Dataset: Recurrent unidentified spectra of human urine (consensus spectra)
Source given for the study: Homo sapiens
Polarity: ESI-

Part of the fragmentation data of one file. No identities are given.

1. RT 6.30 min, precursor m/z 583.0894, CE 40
79.9573 9
80.9651 14
83.0137 3
132.0454 4
142.0509 3
155.1189 3
199.1089 7
212.0024 100

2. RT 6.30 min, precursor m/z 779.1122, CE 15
194.0458 3
292.0142 4
304.0141 3
366.0146 2
370.0781 70
392.0602 3
408.0332 49
426.0356 3
427.0461 41
584.0574 10
603.0783 100
779.1108 7

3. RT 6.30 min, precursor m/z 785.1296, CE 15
194.0459 5
370.0782 100
392.0603 7

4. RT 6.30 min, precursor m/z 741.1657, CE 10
370.0782 100

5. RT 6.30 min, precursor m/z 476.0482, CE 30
96.9590 100
113.0233 7
180.0656 3

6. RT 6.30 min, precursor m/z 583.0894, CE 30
80.9651 2
199.1089 3
212.0023 100

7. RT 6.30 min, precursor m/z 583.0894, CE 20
212.0024 100

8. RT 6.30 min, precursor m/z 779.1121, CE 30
194.0459 22
232.0025 4
250.0036 9
292.0143 22
304.0143 27
305.9935 15
346.0248 3
348.0041 7
370.0783 5
383.0566 3
390.0147 4
408.0254 15
409.0358 8
427.0463 100

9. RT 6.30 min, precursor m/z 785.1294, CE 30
85.0294 2
113.0243 10
150.0560 9
175.0248 3
194.0459 100
216.0279 14
297.9839 2
370.0783 21
392.0604 9
413.9952 4

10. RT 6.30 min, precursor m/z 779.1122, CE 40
150.0560 21
194.0460 42
232.0024 9
250.0036 100
286.0037 17
287.9830 12
292.0143 35
304.0143 47
305.9936 29
307.0252 29
365.0459 45
383.0565 16
409.0358 22
427.0463 58

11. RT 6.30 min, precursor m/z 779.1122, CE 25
194.0459 12
232.0025 2
292.0143 16
304.0142 18
305.9935 9
346.0248 2
348.0040 4
366.0147 4
370.0782 9
390.0147 3
408.0256 21
409.0358 2
427.0462 100
603.0786 11

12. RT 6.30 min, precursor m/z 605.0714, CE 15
194.0460 2
212.0024 100
370.0783 34
392.0604 13
429.0369 6
605.0702 21

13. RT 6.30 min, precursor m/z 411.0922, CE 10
113.0241 2
128.0351 1
175.0246 2
235.0607 1
342.9640 1
343.1036 41
344.1065 2
365.0494 1
411.0906 100

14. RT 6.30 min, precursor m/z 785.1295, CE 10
370.0782 100
392.0603 5
785.1290 2

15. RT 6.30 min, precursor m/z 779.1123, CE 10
370.0782 100
392.0606 4
408.0337 45
427.0463 3
584.0577 3
603.0785 24
779.1106 31

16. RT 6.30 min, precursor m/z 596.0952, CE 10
203.0018 4
212.0018 1
370.0780 2
401.0414 1
408.0309 1
414.0428 1
420.0617 10
596.0941 100

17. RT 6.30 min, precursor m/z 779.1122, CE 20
194.0459 8
292.0142 12
304.0142 12
305.9935 6
348.0040 2
366.0146 6
370.0782 24
408.0272 30
426.0361 3
427.0462 100
464.0153 3
584.0573 5
603.0784 51

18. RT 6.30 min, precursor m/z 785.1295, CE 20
113.0243 3
175.0248 2
194.0459 28
370.0782 100
392.0603 13
413.9950 3

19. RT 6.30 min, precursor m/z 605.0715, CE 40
79.9572 10
80.9651 15
113.0243 3
132.0454 4
150.0560 17
194.0460 39
212.0024 100
216.0279 13

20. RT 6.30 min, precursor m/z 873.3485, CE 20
582.2510 100
583.2537 4

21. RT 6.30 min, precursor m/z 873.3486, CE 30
83.0129 6
142.0500 9
155.1180 4
199.1080 37
582.2511 100
583.2539 4

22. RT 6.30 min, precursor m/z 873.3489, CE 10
582.2513 100
583.2542 3
873.3469 7

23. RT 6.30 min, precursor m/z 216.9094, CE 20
96.9595 100
121.0290 4
148.0399 3
190.0482 9
216.9089 5

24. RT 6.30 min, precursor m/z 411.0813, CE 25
150.0553 9
192.9807 8
194.0452 100
195.0487 8
216.0273 28
217.0308 2
411.0817 3

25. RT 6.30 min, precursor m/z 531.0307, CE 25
96.9588 74
194.0448 22
216.0267 13
216.9084 6
246.8830 3
267.0727 3
284.0992 11
313.9943 100
314.9976 9
335.9768 77
336.9799 5
337.0527 5
411.0808 8
513.1947 3

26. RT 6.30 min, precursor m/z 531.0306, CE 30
96.9589 100
194.0448 32
195.0480 3
210.0759 4
216.0269 19
216.9079 5
246.8832 4
267.0726 8
284.0992 15
313.9943 37
314.9983 4
335.9772 29
336.9797 3
411.0800 3

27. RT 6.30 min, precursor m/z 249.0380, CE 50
59.0131 9
96.9595 2
104.9274 16
119.0496 17
121.0289 100
122.0323 7
152.9171 4
168.8894 36
185.8922 3

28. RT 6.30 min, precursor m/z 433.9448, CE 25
85.0282 5
96.9590 90
113.0233 23
194.0451 13
216.0269 55
216.9085 100
217.0305 5
238.8903 44
240.0505 5
254.8554 5
259.1079 6
313.9946 22
315.0013 5
335.0179 5

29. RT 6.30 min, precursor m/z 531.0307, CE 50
96.9588 100
150.0548 13
190.0473 2
194.0448 18
216.0267 13

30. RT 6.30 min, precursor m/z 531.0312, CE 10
96.9595 12
192.9805 2
313.9950 53
314.9978 6
335.9771 100
336.8792 3
336.9801 7
411.0801 2
432.9856 5
485.0034 3
513.1936 3
531.0311 54
